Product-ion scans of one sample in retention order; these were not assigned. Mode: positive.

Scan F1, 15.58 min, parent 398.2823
large [>30%]: 303.232 / 133.102. medium [10-30%]: 304.236 / 207.138. small [<10%]: 285.226 / 95.086 / 134.106 / 147.111.

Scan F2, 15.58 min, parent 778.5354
large [>30%]: 303.231 / 398.289. medium [10-30%]: 399.293 / 304.234. small [<10%]: 363.251.

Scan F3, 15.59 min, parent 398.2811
large [>30%]: 303.231 / 133.102. medium [10-30%]: 304.235. small [<10%]: 207.137 / 95.086 / 147.117 / 285.220 / 134.105.

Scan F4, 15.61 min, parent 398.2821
large [>30%]: 303.232 / 133.101. medium [10-30%]: 304.234. small [<10%]: 207.137 / 285.218 / 95.086 / 134.105 / 189.126.

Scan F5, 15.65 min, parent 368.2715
large [>30%]: 273.221 / 133.102 / 215.179 / 255.213. medium [10-30%]: 274.229 / 134.105 / 139.112 / 161.135 / 147.115 / 199.146 / 159.118 / 123.115 / 256.211. small [<10%]: 81.069 / 177.127 / 119.085 / 216.181 / 179.149 / 228.178 / 85.065 / 109.102 / 93.069.

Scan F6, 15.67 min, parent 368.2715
large [>30%]: 273.221 / 133.101 / 215.178 / 255.212 / 274.225. medium [10-30%]: 199.147 / 119.083 / 147.116 / 159.116 / 139.112. small [<10%]: 134.102 / 213.160 / 256.214 / 81.071 / 145.100 / 121.103 / 95.088 / 161.133 / 177.127 / 216.182 / 141.126 / 185.128.

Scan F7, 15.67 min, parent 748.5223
large [>30%]: 303.232 / 273.220 / 368.278 / 398.292 / 274.224. medium [10-30%]: 304.237 / 369.287 / 399.295. small [<10%]: 350.275 / 133.102 / 400.300 / 333.271 / 351.266 / 370.279 / 301.214 / 393.189.

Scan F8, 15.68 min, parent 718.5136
large [>30%]: 273.221 / 368.280. medium [10-30%]: 274.226 / 369.275. small [<10%]: 350.269.

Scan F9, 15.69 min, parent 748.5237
large [>30%]: 273.221 / 368.279 / 303.232. medium [10-30%]: 274.223 / 398.289 / 304.232 / 369.283. small [<10%]: 399.287 / 333.248 / 350.266.

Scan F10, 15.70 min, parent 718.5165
large [>30%]: 273.222 / 368.278. medium [10-30%]: 274.222 / 369.283. small [<10%]: 350.265 / 333.241.

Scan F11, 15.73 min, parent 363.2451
large [>30%]: 133.100 / 303.231. medium [10-30%]: 134.103. small [<10%]: 247.172 / 207.126 / 95.087 / 304.231 / 161.132 / 145.105 / 107.084 / 109.100 / 151.110 / 147.119 / 121.099 / 209.151 / 187.151 / 106.072 / 105.069 / 123.119.

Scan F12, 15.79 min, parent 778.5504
large [>30%]: 303.231 / 398.288. medium [10-30%]: 304.233 / 399.295. small [<10%]: 380.281 / 363.253.

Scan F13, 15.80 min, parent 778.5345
large [>30%]: 303.231 / 398.290. medium [10-30%]: 304.235 / 399.295. small [<10%]: 380.281 / 363.249.

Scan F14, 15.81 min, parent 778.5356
large [>30%]: 303.231 / 398.289. medium [10-30%]: 304.234. small [<10%]: 399.293 / 380.281 / 363.255.

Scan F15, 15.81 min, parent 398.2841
large [>30%]: 303.230 / 133.101. medium [10-30%]: 304.235. small [<10%]: 207.139 / 147.117 / 134.104 / 285.221 / 95.085 / 209.157.

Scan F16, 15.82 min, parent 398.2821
large [>30%]: 303.232 / 133.101. medium [10-30%]: 304.238. small [<10%]: 207.137 / 95.085 / 134.103 / 285.225.

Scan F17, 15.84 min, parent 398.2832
large [>30%]: 303.233 / 133.101. medium [10-30%]: 304.237. small [<10%]: 207.140 / 134.105 / 95.087 / 209.154 / 147.118 / 81.069.

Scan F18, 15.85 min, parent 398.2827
large [>30%]: 303.231 / 133.100. medium [10-30%]: 304.235. small [<10%]: 207.140 / 134.106 / 147.117 / 285.223.

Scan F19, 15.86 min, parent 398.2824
large [>30%]: 303.231 / 133.101. medium [10-30%]: 304.233. small [<10%]: 207.136 / 95.086 / 147.117.

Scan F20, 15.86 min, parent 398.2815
large [>30%]: 303.232 / 133.101. medium [10-30%]: 304.235. small [<10%]: 207.140 / 134.105 / 195.138 / 95.086.

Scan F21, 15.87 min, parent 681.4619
large [>30%]: 303.230 / 319.224 / 301.212 / 320.230. medium [10-30%]: 304.231 / 259.201 / 302.218 / 273.215 / 133.105. small [<10%]: 283.201 / 233.151 / 317.216 / 347.174 / 313.186 / 285.222 / 349.179 / 207.160 / 95.084 / 255.205 / 119.095 / 121.061 / 291.214.

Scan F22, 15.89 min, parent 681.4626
large [>30%]: 319.226 / 303.231 / 301.214. medium [10-30%]: 320.234 / 304.235 / 273.217 / 259.204 / 302.225 / 255.211. small [<10%]: 133.107 / 241.195 / 363.184 / 283.246 / 207.134.

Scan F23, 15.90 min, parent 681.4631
large [>30%]: 303.231 / 319.227 / 301.218. medium [10-30%]: 304.235 / 320.229 / 273.217 / 302.221 / 259.208. small [<10%]: 133.101 / 255.211 / 283.211.

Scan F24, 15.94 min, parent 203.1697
large [>30%]: 105.071 / 119.085 / 147.116 / 133.101 / 91.055 / 67.054 / 81.068 / 95.085. medium [10-30%]: 79.055 / 107.085 / 93.071 / 109.104 / 121.102 / 106.076 / 119.128 / 94.070 / 148.117 / 69.068 / 117.071 / 175.149 / 161.131. small [<10%]: 159.115.

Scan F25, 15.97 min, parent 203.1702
large [>30%]: 105.070 / 119.086 / 147.117 / 91.054 / 133.102 / 81.070 / 95.085 / 93.069. medium [10-30%]: 107.085 / 67.055 / 145.100 / 106.072 / 131.086 / 161.130 / 117.069 / 109.102 / 121.102 / 79.054 / 69.070 / 120.086. small [<10%]: 148.123 / 159.121.

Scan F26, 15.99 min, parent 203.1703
large [>30%]: 105.069 / 147.118 / 119.086 / 133.099 / 91.056 / 95.085. medium [10-30%]: 81.070 / 93.070 / 107.084 / 109.101 / 145.099 / 121.101 / 67.055 / 79.056 / 161.132 / 106.073. small [<10%]: 69.066 / 131.089 / 160.124 / 175.147 / 135.118 / 83.084.

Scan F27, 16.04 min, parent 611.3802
large [>30%]: 301.218 / 275.164 / 293.177. medium [10-30%]: 302.217 / 319.223 / 294.169 / 276.167. small [<10%]: 257.150 / 107.083 / 303.232 / 229.157 / 133.099 / 593.388 / 213.138 / 215.124 / 271.200 / 161.096 / 245.166 / 320.226 / 290.216 / 545.392 / 595.845.

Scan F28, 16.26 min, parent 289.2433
large [>30%]: 133.101 / 95.085 / 81.070. medium [10-30%]: 149.132 / 93.071 / 107.085 / 119.085 / 105.070 / 79.053 / 175.148 / 135.117 / 121.102 / 134.103 / 159.115 / 109.099 / 147.117 / 91.054 / 131.085 / 173.128. small [<10%]: 189.165 / 69.070 / 195.134.

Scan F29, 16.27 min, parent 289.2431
large [>30%]: 133.101 / 95.085. medium [10-30%]: 81.069 / 105.070 / 147.116 / 93.069 / 119.085 / 121.102 / 109.100 / 159.115 / 134.104 / 107.087 / 135.116. small [<10%]: 91.056 / 79.055 / 161.134 / 145.101 / 173.131 / 67.054 / 131.087 / 163.148 / 175.149.

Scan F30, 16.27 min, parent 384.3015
large [>30%]: 289.253 / 133.101. medium [10-30%]: 290.255 / 193.160 / 99.081 / 271.250 / 95.085 / 119.083. small [<10%]: 134.103 / 189.163 / 215.172 / 96.090 / 107.089 / 81.068 / 145.101 / 85.065 / 187.149 / 149.128 / 121.097 / 109.102 / 161.132 / 194.156.

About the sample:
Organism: Eremophila simulans
MS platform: micrOTOF-Q II
Setting: eremean
Phylogenetic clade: h12
Material: leaf extract
Dataset: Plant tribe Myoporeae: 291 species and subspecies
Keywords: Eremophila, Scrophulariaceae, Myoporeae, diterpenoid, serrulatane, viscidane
